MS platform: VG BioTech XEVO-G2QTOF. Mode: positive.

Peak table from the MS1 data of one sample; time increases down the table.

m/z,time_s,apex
409.171,327,7.4e2
1024.553,327,7.3e2
365.137,327,6.1e2
255.209,327,9.6e2
453.268,327,8.5e2
305.248,328,1.7e3
1006.506,328,6.6e2
1270.623,328,5.9e2
529.185,328,1.2e3
1152.468,328,1.1e3
989.496,328,1.0e3
710.312,328,1.0e3
365.143,328,5.7e2
398.135,328,7.0e2
1185.449,328,1.3e3
1006.529,328,8.0e2
1049.446,328,7.8e2
1089.505,328,7.5e2
1151.470,328,6.7e2
1161.474,328,6.2e2
1041.547,328,1.3e3
444.313,328,7.3e2
567.218,328,6.9e2
689.346,328,5.7e2
1193.465,328,7.7e2
285.224,328,6.3e2
339.108,328,1.3e3
1192.444,328,7.4e2
571.311,328,6.3e2
1124.521,328,9.8e2
1167.457,328,8.7e2
1152.485,328,8.0e2
1161.983,328,6.5e2
283.209,328,6.4e2
566.216,328,1.8e3
1067.469,328,1.5e3
1106.491,328,1.0e3
1041.532,328,9.1e2
303.231,328,6.5e2
1193.522,329,6.1e2
191.144,329,6.1e2
1087.497,329,1.3e3
548.270,329,6.1e2
314.139,329,1.4e3
1111.399,329,5.9e2
1130.398,329,5.8e2
1152.469,329,6.9e2
501.323,329,6.0e2
1196.986,329,6.2e2
1069.457,329,5.9e2
1129.398,329,9.9e2
483.305,329,5.7e2
406.205,329,2.0e3
1087.486,329,1.5e3
367.125,329,8.9e2
1068.473,329,6.3e2
1031.502,330,1.6e3
407.253,330,7.9e2
1049.459,330,5.9e2
205.071,330,1.3e3
827.445,330,8.3e2
1197.989,330,7.5e2
869.452,330,1.2e3
767.377,330,8.7e2
173.132,330,6.3e2
1032.508,330,7.5e2
1108.506,330,1.1e3
187.060,330,9.8e2
1129.410,330,8.6e2
1197.480,330,6.7e2
389.285,330,6.0e2
1005.536,330,5.9e2
1194.559,330,2.1e3
1108.517,330,1.1e3
529.197,330,8.1e2
267.212,330,8.0e2
1157.512,330,6.6e2
215.180,330,1.5e3
233.191,330,7.8e2
159.117,330,6.9e2
283.173,330,6.4e2
433.243,330,6.3e2
440.289,330,1.3e3
689.392,330,8.3e2
469.257,330,1.8e3
285.222,330,1.3e3
1009.548,330,9.3e2
1205.494,330,7.7e2
705.352,331,1.8e3
1367.617,331,1.1e3
269.227,331,9.0e2
1032.531,331,7.3e2
175.151,331,6.9e2
432.227,331,6.1e2
1166.476,331,6.0e2
1031.483,331,9.1e2
426.314,331,6.1e2
707.359,331,6.0e2
451.248,331,1.3e3
488.274,331,1.2e3
1108.526,331,9.2e2
869.467,331,8.4e2
1069.491,331,7.6e2
1366.612,331,7.3e2
1005.511,331,6.4e2
1195.549,331,5.8e2
1042.565,331,5.7e2
1201.944,331,9.7e2
1124.506,331,9.3e2
1025.553,331,7.9e2
301.180,331,7.5e2
467.317,331,6.9e2
1366.596,331,6.7e2
765.373,331,1.6e3
1192.940,331,6.8e2
1192.957,331,8.1e2
499.306,331,6.2e2
706.357,331,6.1e2
1365.598,331,1.1e3
1194.596,331,5.7e2
285.222,331,8.5e2
135.119,331,6.1e2
468.245,331,2.1e3
586.234,332,7.5e2
1192.465,332,6.4e2
1167.437,332,6.5e2
1365.615,332,6.3e2
488.264,332,7.3e2
766.364,332,6.1e2
505.274,332,9.6e2
125.059,332,6.8e2
1124.504,332,5.7e2
287.238,332,1.2e3
1104.492,332,1.9e3
1193.453,332,6.4e2
1184.459,333,1.1e3
431.221,333,1.2e3
303.231,333,7.6e2
1367.601,333,6.9e2
586.225,333,8.4e2
1087.469,333,7.6e2
682.250,333,9.1e2
592.286,333,6.0e2
269.225,333,6.3e2
1201.950,333,6.0e2
1368.606,333,5.7e2
553.309,333,5.8e2
556.274,334,6.7e2
652.230,334,5.9e2
548.209,334,8.1e2
1104.527,334,6.4e2
451.241,334,6.1e2
423.290,334,1.4e3
1123.509,334,9.9e2
469.262,334,9.1e2
285.219,334,6.6e2
233.193,334,5.9e2
547.189,335,1.3e3
319.227,335,6.4e2
1183.430,335,7.7e2
469.255,335,1.2e3
269.229,335,6.3e2
524.261,335,2.0e3
526.273,335,1.4e3
259.206,335,1.4e3
451.247,335,7.7e2
585.225,335,1.8e3
643.255,336,5.8e2
665.304,336,1.0e3
487.262,336,6.4e2
595.244,336,6.5e2
1104.477,336,5.8e2
339.108,336,1.7e3
1121.521,336,8.8e2
574.280,336,6.7e2
397.124,336,6.2e2
301.217,336,1.2e3
191.143,336,7.6e2
661.395,337,7.1e2
710.312,337,9.4e2
551.229,337,1.0e3
504.266,337,1.3e3
547.194,337,6.5e2
643.268,337,1.5e3
596.244,337,9.3e2
551.233,337,1.1e3
451.245,337,8.6e2
575.284,337,6.2e2
395.331,338,5.7e2
175.148,338,8.5e2
571.182,338,8.6e2
891.438,338,5.9e2
259.205,338,5.7e2
1072.518,338,8.5e2
551.288,338,7.8e2
229.180,338,8.7e2
551.277,338,9.7e2
249.186,338,7.2e2
592.297,338,8.4e2
909.446,338,6.3e2
